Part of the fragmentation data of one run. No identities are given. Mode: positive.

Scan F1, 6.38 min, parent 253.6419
Ion m/z | Height
---: | ---:
81.067 | 19
115.051 | 23
134.059 | 12
147.115 | 29
156.082 | 17
175.037 | 14
176.073 | 14
180.229 | 19
191.103 | 22
219.138 | 11
223.099 | 17
224.125 | 100
231.034 | 9
233.127 | 84
239.920 | 10
242.119 | 20
245.140 | 28
252.132 | 40

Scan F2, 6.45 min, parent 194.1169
Ion m/z | Height
---: | ---:
111.079 | 7
135.045 | 51
148.117 | 8
153.004 | 9
167.070 | 27
167.183 | 5
170.170 | 10
170.959 | 8
177.014 | 9
194.114 | 100

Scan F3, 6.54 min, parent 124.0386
Ion m/z | Height
---: | ---:
107.050 | 3
124.039 | 100

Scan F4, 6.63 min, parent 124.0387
Ion m/z | Height
---: | ---:
109.030 | 4
124.039 | 100

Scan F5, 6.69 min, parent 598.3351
Ion m/z | Height
---: | ---:
146.056 | 8
158.044 | 8
159.034 | 6
162.055 | 42
190.050 | 11
208.058 | 100
209.065 | 7
213.157 | 8
243.169 | 6
355.260 | 21
356.263 | 8
358.239 | 6
480.029 | 6
547.317 | 7
562.309 | 6
575.322 | 7
575.370 | 7
576.330 | 11

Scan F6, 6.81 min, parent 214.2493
Ion m/z | Height
---: | ---:
84.959 | 12
93.071 | 5
124.876 | 6
125.988 | 8
131.925 | 7
143.994 | 6
149.930 | 5
194.084 | 4
209.976 | 3
214.252 | 100

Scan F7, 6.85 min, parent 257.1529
Ion m/z | Height
---: | ---:
81.070 | 18
107.086 | 10
109.101 | 11
170.079 | 14
171.088 | 20
177.084 | 15
178.095 | 16
184.095 | 11
191.101 | 16
197.098 | 10
216.131 | 15
225.131 | 97
233.126 | 13
234.136 | 100
237.142 | 37
239.093 | 11
243.141 | 30
246.145 | 60

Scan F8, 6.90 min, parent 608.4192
Ion m/z | Height
---: | ---:
339.260 | 15
357.276 | 97
410.262 | 17
411.219 | 16
411.261 | 22
412.270 | 16
413.237 | 26
417.244 | 18
429.235 | 26
431.240 | 18
432.257 | 22
447.240 | 18
449.258 | 38
450.252 | 18
465.258 | 26
467.259 | 24
606.414 | 19
608.421 | 100

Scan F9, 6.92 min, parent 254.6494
Ion m/z | Height
---: | ---:
123.116 | 15
161.133 | 14
169.068 | 11
170.075 | 13
175.032 | 21
177.078 | 13
178.073 | 13
184.092 | 14
187.098 | 18
191.092 | 13
194.086 | 14
207.062 | 17
225.129 | 79
231.083 | 18
233.130 | 23
234.136 | 100
236.831 | 15
246.145 | 17

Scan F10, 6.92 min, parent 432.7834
Ion m/z | Height
---: | ---:
124.046 | 21
167.103 | 20
257.151 | 22
261.187 | 25
357.277 | 100
358.281 | 30
404.268 | 24
411.269 | 32
411.772 | 42
412.281 | 55
412.773 | 47
413.237 | 41
413.263 | 33
421.278 | 76
421.780 | 45
430.352 | 26
430.377 | 30
431.249 | 48

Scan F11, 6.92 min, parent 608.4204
Ion m/z | Height
---: | ---:
201.161 | 20
341.225 | 21
357.275 | 90
358.285 | 22
412.275 | 29
413.248 | 27
414.238 | 18
417.253 | 34
429.238 | 20
431.256 | 16
432.266 | 31
447.244 | 35
449.259 | 54
450.259 | 33
460.849 | 17
465.262 | 21
599.416 | 34
608.416 | 100

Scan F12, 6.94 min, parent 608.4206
Ion m/z | Height
---: | ---:
201.161 | 10
222.157 | 10
339.276 | 10
357.278 | 100
395.225 | 15
411.260 | 13
413.233 | 34
417.248 | 12
429.218 | 13
431.242 | 18
447.236 | 22
448.249 | 18
449.254 | 34
465.249 | 15
467.262 | 10
599.937 | 10
606.878 | 10
608.427 | 39

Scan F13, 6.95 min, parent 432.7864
Ion m/z | Height
---: | ---:
119.086 | 50
161.128 | 23
163.150 | 30
239.044 | 28
303.118 | 20
306.181 | 18
357.278 | 40
362.677 | 18
394.265 | 38
403.766 | 21
412.283 | 27
412.775 | 30
413.235 | 67
415.225 | 20
417.341 | 18
421.279 | 100
430.202 | 23
431.245 | 65

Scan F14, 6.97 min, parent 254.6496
Ion m/z | Height
---: | ---:
109.102 | 17
125.096 | 21
135.123 | 18
140.079 | 25
184.089 | 24
197.103 | 48
199.145 | 18
207.122 | 21
216.132 | 52
225.024 | 23
225.130 | 51
231.092 | 19
233.128 | 73
234.106 | 28
234.135 | 100
238.178 | 19
245.134 | 41
245.843 | 28

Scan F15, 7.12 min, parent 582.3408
Ion m/z | Height
---: | ---:
146.057 | 42
147.059 | 8
169.020 | 7
174.050 | 19
175.057 | 13
192.065 | 100
193.066 | 15
241.191 | 11
300.054 | 8
309.101 | 7
355.259 | 51
356.261 | 17
373.269 | 10
538.789 | 7
543.156 | 8
559.324 | 8
561.312 | 20
564.340 | 16

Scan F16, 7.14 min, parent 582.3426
Ion m/z | Height
---: | ---:
146.060 | 55
163.150 | 10
174.052 | 48
192.065 | 100
245.155 | 11
337.256 | 8
345.193 | 8
355.259 | 38
357.245 | 8
374.282 | 9
389.052 | 8
497.296 | 9
504.349 | 9
546.329 | 22
547.314 | 9
563.282 | 12
564.321 | 14
580.364 | 9

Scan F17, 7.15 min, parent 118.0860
Ion m/z | Height
---: | ---:
117.734 | 7
117.963 | 5
118.086 | 100

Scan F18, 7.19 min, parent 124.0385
Ion m/z | Height
---: | ---:
80.050 | 5
124.039 | 100

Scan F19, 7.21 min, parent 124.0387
Ion m/z | Height
---: | ---:
123.055 | 34
124.037 | 100
124.084 | 25

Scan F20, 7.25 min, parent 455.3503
Ion m/z | Height
---: | ---:
84.082 | 29
95.087 | 21
109.100 | 18
137.137 | 14
144.096 | 15
145.098 | 20
150.102 | 15
161.133 | 19
177.162 | 25
207.174 | 21
243.172 | 18
306.248 | 16
338.771 | 21
351.223 | 15
407.287 | 16
409.362 | 15
453.278 | 17
455.350 | 100

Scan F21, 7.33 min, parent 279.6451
Ion m/z | Height
---: | ---:
81.068 | 67
87.046 | 40
96.089 | 40
118.922 | 45
123.992 | 45
166.062 | 36
167.020 | 60
167.043 | 41
180.958 | 89
184.073 | 100
190.960 | 47
198.962 | 43
216.977 | 41
221.081 | 45
228.976 | 85
233.135 | 45
246.056 | 40
249.001 | 41

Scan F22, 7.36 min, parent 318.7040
Ion m/z | Height
---: | ---:
95.084 | 10
133.104 | 11
159.113 | 10
265.131 | 12
266.169 | 15
283.155 | 18
295.161 | 27
296.180 | 18
297.112 | 9
297.162 | 10
304.688 | 13
305.198 | 11
306.176 | 32
307.199 | 100
307.698 | 45
308.174 | 10
315.167 | 11
315.194 | 13

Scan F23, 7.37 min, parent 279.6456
Ion m/z | Height
---: | ---:
95.092 | 35
104.114 | 53
109.098 | 56
112.991 | 37
133.062 | 54
166.978 | 35
167.028 | 44
176.046 | 65
180.156 | 74
182.030 | 41
184.070 | 100
218.044 | 41
223.209 | 46
226.790 | 40
228.972 | 64
240.097 | 35
260.780 | 44
273.135 | 36

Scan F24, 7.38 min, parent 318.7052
Ion m/z | Height
---: | ---:
109.101 | 27
116.002 | 34
194.973 | 21
239.158 | 30
248.163 | 35
251.145 | 44
278.178 | 21
295.686 | 26
297.168 | 21
304.189 | 27
304.694 | 39
306.167 | 57
307.169 | 35
307.196 | 100
307.698 | 77
308.199 | 48
315.196 | 27
316.203 | 66

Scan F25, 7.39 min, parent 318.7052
Ion m/z | Height
---: | ---:
197.096 | 18
207.181 | 19
248.157 | 66
257.165 | 69
262.066 | 19
283.155 | 50
295.165 | 50
296.175 | 33
297.151 | 27
303.688 | 25
306.674 | 21
307.194 | 100
307.704 | 95
308.202 | 42
313.104 | 21
316.202 | 27
316.701 | 52
317.204 | 18

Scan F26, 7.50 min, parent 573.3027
Ion m/z | Height
---: | ---:
142.828 | 12
143.090 | 12
197.091 | 14
204.173 | 13
313.271 | 100
314.283 | 12
316.993 | 13
387.153 | 12
401.286 | 16
418.256 | 13
437.194 | 15
526.525 | 12
529.741 | 14
536.235 | 12
537.271 | 12
555.287 | 37
556.292 | 12
570.351 | 12

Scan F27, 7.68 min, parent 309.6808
Ion m/z | Height
---: | ---:
177.163 | 26
222.122 | 23
240.164 | 61
249.164 | 27
257.148 | 51
258.172 | 23
266.150 | 23
287.169 | 50
287.693 | 31
296.173 | 24
298.171 | 100
298.675 | 27
298.701 | 26
299.199 | 81
299.700 | 51
300.199 | 45
307.176 | 44
307.920 | 25

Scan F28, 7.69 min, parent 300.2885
Ion m/z | Height
---: | ---:
81.072 | 25
95.083 | 12
113.102 | 13
161.100 | 11
183.117 | 13
185.131 | 11
187.146 | 11
229.136 | 15
249.145 | 14
258.282 | 11
259.162 | 18
265.118 | 11
267.089 | 13
282.180 | 15
288.359 | 17
290.202 | 17
298.682 | 17
300.285 | 100

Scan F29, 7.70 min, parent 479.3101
Ion m/z | Height
---: | ---:
179.143 | 5
195.001 | 9
247.251 | 6
265.126 | 6
308.292 | 13
313.274 | 6
329.231 | 4
335.771 | 6
339.289 | 19
407.165 | 9
433.226 | 8
437.334 | 6
459.340 | 5
476.277 | 15
476.327 | 5
477.265 | 5
477.330 | 5
479.310 | 100

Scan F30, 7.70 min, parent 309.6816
Ion m/z | Height
---: | ---:
136.929 | 26
173.134 | 32
177.166 | 33
195.118 | 25
235.152 | 30
249.141 | 27
257.123 | 26
257.150 | 61
266.153 | 28
287.168 | 39
287.683 | 28
296.178 | 29
298.166 | 100
298.671 | 83
299.183 | 38
299.204 | 37
299.697 | 40
307.677 | 65

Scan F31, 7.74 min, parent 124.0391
Ion m/z | Height
---: | ---:
102.973 | 7
124.039 | 100

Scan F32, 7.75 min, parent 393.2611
Ion m/z | Height
---: | ---:
81.070 | 6
83.087 | 7
109.105 | 6
121.100 | 12
122.027 | 16
134.023 | 6
135.114 | 8
137.048 | 13
157.185 | 7
163.146 | 7
193.181 | 7
311.188 | 8
337.319 | 6
343.102 | 7
347.309 | 7
356.279 | 6
391.361 | 6
393.258 | 100

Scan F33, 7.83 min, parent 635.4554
Ion m/z | Height
---: | ---:
319.194 | 14
337.204 | 95
338.166 | 4
338.205 | 19
339.191 | 10
355.214 | 100
356.217 | 33
359.207 | 4
486.792 | 6
635.454 | 71

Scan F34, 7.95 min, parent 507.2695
Ion m/z | Height
---: | ---:
106.053 | 5
184.074 | 8
195.001 | 11
231.116 | 5
251.025 | 7
288.199 | 5
313.275 | 6
314.267 | 5
327.292 | 7
337.265 | 5
366.276 | 5
415.218 | 6
433.228 | 9
446.003 | 6
496.828 | 6
504.322 | 5
505.342 | 7
507.268 | 100

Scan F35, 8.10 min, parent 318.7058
Ion m/z | Height
---: | ---:
115.987 | 12
121.098 | 15
149.096 | 12
173.020 | 11
182.096 | 11
185.017 | 16
200.155 | 10
201.161 | 14
203.088 | 13
229.131 | 10
233.160 | 10
236.138 | 12
247.153 | 16
256.157 | 27
306.187 | 100
306.687 | 39
315.196 | 43
316.190 | 12

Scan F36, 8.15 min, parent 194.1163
Ion m/z | Height
---: | ---:
79.052 | 4
82.074 | 5
120.076 | 5
132.074 | 8
135.040 | 15
136.049 | 10
148.928 | 4
149.058 | 5
151.975 | 5
155.126 | 7
157.008 | 10
159.017 | 6
162.071 | 10
164.105 | 6
171.992 | 5
194.115 | 100

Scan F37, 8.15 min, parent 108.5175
Ion m/z | Height
---: | ---:
87.007 | 41
96.019 | 11
97.516 | 12
98.512 | 100
106.519 | 10

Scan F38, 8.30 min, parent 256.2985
Ion m/z | Height
---: | ---:
80.956 | 13
146.022 | 7
151.150 | 10
203.936 | 7
213.928 | 11
216.012 | 8
230.960 | 5
232.041 | 6
234.967 | 13
239.137 | 6
256.299 | 100

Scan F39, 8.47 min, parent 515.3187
Ion m/z | Height
---: | ---:
119.086 | 5
152.129 | 6
169.986 | 5
170.162 | 5
227.084 | 5
232.934 | 6
340.291 | 11
341.296 | 6
351.920 | 6
371.681 | 5
372.256 | 6
374.316 | 7
421.208 | 8
465.742 | 5
491.833 | 5
495.811 | 6
513.498 | 6
515.320 | 100

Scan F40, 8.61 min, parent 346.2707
Ion m/z | Height
---: | ---:
81.070 | 63
135.079 | 56
147.123 | 100
164.019 | 74
174.968 | 63
175.153 | 58
179.074 | 74
179.138 | 63
180.142 | 60
182.052 | 58
188.005 | 58
202.079 | 67
212.991 | 58
299.098 | 60
303.844 | 65
304.695 | 74
327.269 | 84
344.202 | 63

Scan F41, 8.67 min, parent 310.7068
Ion m/z | Height
---: | ---:
147.120 | 16
173.130 | 14
238.149 | 56
240.166 | 23
245.126 | 16
248.141 | 20
249.166 | 19
256.159 | 12
257.156 | 17
266.158 | 13
292.261 | 34
294.679 | 19
297.184 | 48
297.691 | 23
299.200 | 100
299.702 | 38
306.187 | 18
308.201 | 13

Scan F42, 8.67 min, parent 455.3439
Ion m/z | Height
---: | ---:
95.086 | 4
119.084 | 4
121.101 | 4
147.116 | 5
173.128 | 8
175.149 | 5
177.162 | 4
187.145 | 4
205.158 | 5
215.178 | 5
219.168 | 6
245.193 | 4
259.205 | 5
419.330 | 4
437.341 | 10
438.350 | 4
453.307 | 5
455.340 | 100

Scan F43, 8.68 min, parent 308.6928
Ion m/z | Height
---: | ---:
97.991 | 22
189.161 | 17
231.160 | 31
238.148 | 52
239.150 | 16
240.160 | 52
247.154 | 18
256.154 | 25
257.151 | 18
266.146 | 27
269.196 | 13
285.685 | 15
294.681 | 44
297.184 | 70
297.685 | 27
299.196 | 100
306.191 | 22
306.694 | 17

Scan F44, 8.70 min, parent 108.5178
Ion m/z | Height
---: | ---:
87.004 | 25
95.989 | 12
97.516 | 48
98.513 | 100

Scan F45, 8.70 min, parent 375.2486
Ion m/z | Height
---: | ---:
129.063 | 11
129.147 | 22
136.998 | 10
137.117 | 11
147.117 | 11
176.149 | 10
251.960 | 10
282.060 | 11
304.891 | 11
311.679 | 14
316.174 | 12
322.666 | 11
343.723 | 10
352.192 | 17
372.741 | 10
373.220 | 14
373.273 | 10
375.245 | 100

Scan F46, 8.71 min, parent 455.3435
Ion m/z | Height
---: | ---:
120.090 | 6
133.099 | 6
135.114 | 7
147.115 | 7
173.128 | 8
187.149 | 13
201.158 | 6
212.156 | 6
215.178 | 10
219.178 | 6
287.228 | 6
419.323 | 8
421.312 | 8
431.429 | 6
437.343 | 18
439.319 | 11
453.282 | 6
455.342 | 100

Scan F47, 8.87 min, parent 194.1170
Ion m/z | Height
---: | ---:
95.090 | 12
112.992 | 11
135.041 | 39
164.985 | 8
166.989 | 15
170.995 | 10
177.010 | 11
194.114 | 100

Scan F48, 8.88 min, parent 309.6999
Ion m/z | Height
---: | ---:
93.074 | 10
145.102 | 10
159.118 | 12
181.104 | 10
195.118 | 10
230.146 | 9
239.156 | 46
248.163 | 29
257.166 | 10
286.183 | 9
288.272 | 11
289.193 | 11
298.193 | 100
298.691 | 76
299.200 | 13
306.671 | 8
307.198 | 26
308.198 | 11

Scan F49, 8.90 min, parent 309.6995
Ion m/z | Height
---: | ---:
97.992 | 12
157.101 | 6
213.160 | 6
219.168 | 7
227.161 | 6
230.150 | 10
239.156 | 35
248.159 | 31
257.163 | 12
287.184 | 7
295.694 | 9
296.194 | 12
298.195 | 100
298.695 | 56
299.199 | 18
307.196 | 25
307.698 | 6
308.174 | 7

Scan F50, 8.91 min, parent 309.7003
Ion m/z | Height
---: | ---:
135.117 | 12
143.089 | 8
173.131 | 8
230.148 | 18
239.156 | 48
239.884 | 8
240.157 | 11
248.159 | 15
266.864 | 10
286.687 | 19
287.182 | 22
295.703 | 9
296.194 | 9
298.192 | 100
298.693 | 73
307.200 | 25
307.697 | 11
308.193 | 15

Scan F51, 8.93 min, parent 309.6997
Ion m/z | Height
---: | ---:
116.002 | 10
199.108 | 6
201.074 | 7
202.080 | 6
239.154 | 34
240.158 | 13
248.159 | 37
249.160 | 13
257.167 | 8
287.187 | 10
295.685 | 20
296.194 | 10
298.139 | 6
298.193 | 100
298.697 | 58
299.193 | 18
307.203 | 16
307.700 | 22

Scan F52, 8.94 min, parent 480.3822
Ion m/z | Height
---: | ---:
95.087 | 13
121.101 | 8
133.104 | 6
135.117 | 18
145.100 | 7
149.131 | 11
161.130 | 6
207.174 | 6
219.172 | 7
220.180 | 5
245.189 | 20
273.216 | 7
285.220 | 5
409.339 | 11
421.349 | 15
422.343 | 6
439.356 | 100
440.360 | 25

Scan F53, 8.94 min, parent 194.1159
Ion m/z | Height
---: | ---:
116.963 | 6
135.037 | 6
136.046 | 5
149.128 | 6
170.978 | 5
194.115 | 100

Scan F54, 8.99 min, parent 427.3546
Ion m/z | Height
---: | ---:
80.948 | 39
85.032 | 65
86.098 | 35
112.064 | 37
145.100 | 34
149.128 | 43
167.071 | 47
177.161 | 100
193.159 | 35
219.173 | 51
270.229 | 37
274.179 | 33
288.923 | 34
365.186 | 33
369.311 | 51
402.815 | 33
415.301 | 41
425.283 | 75

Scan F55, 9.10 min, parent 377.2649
Ion m/z | Height
---: | ---:
120.079 | 5
154.979 | 5
167.021 | 6
196.004 | 4
203.145 | 5
223.057 | 5
233.039 | 5
244.147 | 4
248.124 | 3
337.209 | 5
339.221 | 8
359.290 | 9
360.308 | 5
366.300 | 4
374.727 | 6
374.759 | 12
375.256 | 21
377.266 | 100

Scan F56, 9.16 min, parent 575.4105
Ion m/z | Height
---: | ---:
85.103 | 4
206.981 | 3
209.023 | 3
244.097 | 3
250.089 | 3
279.238 | 3
313.263 | 3
339.228 | 3
419.211 | 3
429.369 | 3
452.807 | 4
463.525 | 5
473.289 | 3
489.269 | 5
526.902 | 3
535.268 | 10
540.544 | 3
575.412 | 100

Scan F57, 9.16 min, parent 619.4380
Ion m/z | Height
---: | ---:
123.121 | 4
139.149 | 4
161.061 | 5
179.977 | 5
237.071 | 5
241.205 | 5
283.024 | 6
301.055 | 5
317.202 | 5
339.285 | 4
445.815 | 4
475.813 | 5
551.378 | 5
577.453 | 4
581.202 | 5
599.307 | 4
616.485 | 4
619.440 | 100

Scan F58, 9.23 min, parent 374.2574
Ion m/z | Height
---: | ---:
93.073 | 2
95.087 | 5
131.001 | 10
149.012 | 8
167.022 | 7
197.119 | 5
206.120 | 3
245.223 | 2
263.238 | 7
271.245 | 2
319.191 | 11
320.198 | 2
337.207 | 35
337.272 | 5
338.204 | 9
355.216 | 3
356.210 | 3
374.256 | 100

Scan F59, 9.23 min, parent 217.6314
Ion m/z | Height
---: | ---:
95.084 | 9
123.115 | 6
131.002 | 17
149.012 | 38
167.025 | 9
197.095 | 6
197.119 | 77
197.811 | 4
206.123 | 100
215.125 | 5

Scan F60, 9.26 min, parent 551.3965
Ion m/z | Height
---: | ---:
206.122 | 8
243.141 | 4
313.273 | 8
337.203 | 19
374.256 | 100
374.760 | 34
375.258 | 12
394.767 | 5
551.391 | 9

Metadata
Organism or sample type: Mus musculus
Mass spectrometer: maXis
Treatment: normal chow diet
Time: 2 months
Strain: C57Bl/6
Antibiotics: none
Method: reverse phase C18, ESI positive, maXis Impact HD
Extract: ethanol-water (9:1)
Material: feces
Data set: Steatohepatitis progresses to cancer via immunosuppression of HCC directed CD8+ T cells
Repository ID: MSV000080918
